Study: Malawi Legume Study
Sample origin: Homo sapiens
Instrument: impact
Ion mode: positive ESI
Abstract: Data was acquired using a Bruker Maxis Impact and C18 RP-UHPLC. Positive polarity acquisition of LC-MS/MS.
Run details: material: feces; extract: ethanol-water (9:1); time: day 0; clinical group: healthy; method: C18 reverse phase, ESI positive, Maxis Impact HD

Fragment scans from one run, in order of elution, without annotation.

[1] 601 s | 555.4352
msms = [(87.0448,95),(133.0933,121),(158.9635,153),(216.9281,284),(226.9492,121),(273.1449,114),(273.1813,209),(274.1806,111),(299.3499,98),(326.8779,153),(327.2282,297),(328.2015,98),(420.7985,101),(488.3146,111),(494.4947,101),(515.0159,127),(551.6373,118),(552.6439,561),(553.3472,379),(553.6445,202),(553.8483,379),(555.4366,999)]

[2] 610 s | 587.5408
msms = [(90.9759,304),(158.9660,579),(183.9285,318),(195.9716,608),(217.9866,420),(223.9540,289),(226.9499,999),(253.9350,348),(282.2717,362),(284.2864,333),(297.1198,348),(321.9153,333),(368.9567,318),(406.9950,420),(420.8848,796),(421.3021,420),(452.9139,304),(453.2719,565),(474.0097,405),(553.3325,478),(562.9761,348),(585.5005,420)]

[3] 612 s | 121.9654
msms = [(103.9264,67),(121.9660,999)]

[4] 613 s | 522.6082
msms = [(145.1245,615),(158.9624,538),(184.9936,480),(190.0275,500),(199.9888,557),(216.9262,999),(218.9211,615),(226.9470,826),(230.9827,461),(255.0216,461),(259.0081,519),(267.1194,519),(269.1387,480),(270.3312,749),(284.9024,500),(286.9659,461),(329.0910,538),(384.0552,596),(386.9863,634),(387.8435,730),(389.0056,480),(451.3232,672)]

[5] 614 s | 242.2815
msms = [(85.1012,33),(87.9786,27),(104.0065,27),(106.9519,31),(107.9676,134),(147.1037,37),(156.0760,45),(170.9755,32),(173.0203,28),(175.0307,23),(176.0304,28),(179.9744,37),(184.9787,40),(195.9733,23),(214.1192,29),(240.1731,21),(242.2844,999)]

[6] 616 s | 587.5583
msms = [(86.9948,42),(105.0085,54),(192.0253,45),(195.9725,57),(226.9485,93),(281.1394,46),(284.9902,43),(310.3071,54),(315.0468,54),(339.1421,48),(381.0219,46),(411.1197,42),(423.0394,42),(426.9138,42),(450.9848,45),(495.9062,52),(519.2735,45),(523.0557,45),(527.9758,43),(529.2780,45),(585.2831,68),(587.5526,999)]

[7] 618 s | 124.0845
msms = [(83.0604,8),(84.0422,6),(107.0609,11),(115.9646,6),(117.0606,6),(124.0861,999)]

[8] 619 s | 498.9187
msms = [(82.9390,84),(90.9779,271),(135.0267,97),(138.0631,94),(139.0377,97),(158.9623,469),(168.0418,124),(226.9526,999),(236.2357,104),(295.8962,101),(298.0199,97),(303.1305,107),(355.2382,94),(362.9253,302),(363.0242,121),(363.1063,94),(363.8867,107),(364.9887,90),(433.1926,161),(451.0361,90),(481.9880,104),(496.9769,104)]

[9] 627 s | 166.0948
msms = [(82.0213,38),(123.0920,38),(124.0859,999),(125.0660,45),(125.0779,67),(136.1086,53),(137.1028,36),(148.0848,45),(149.0777,61),(166.0974,789)]

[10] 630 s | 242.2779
msms = [(85.1009,663),(107.9668,999),(119.0580,180),(121.0416,289),(172.9908,164),(175.9524,180),(179.0072,180),(195.9714,148),(205.8480,258),(213.9522,156)]

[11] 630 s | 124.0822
msms = [(83.0612,999),(100.9514,559),(107.0594,406)]
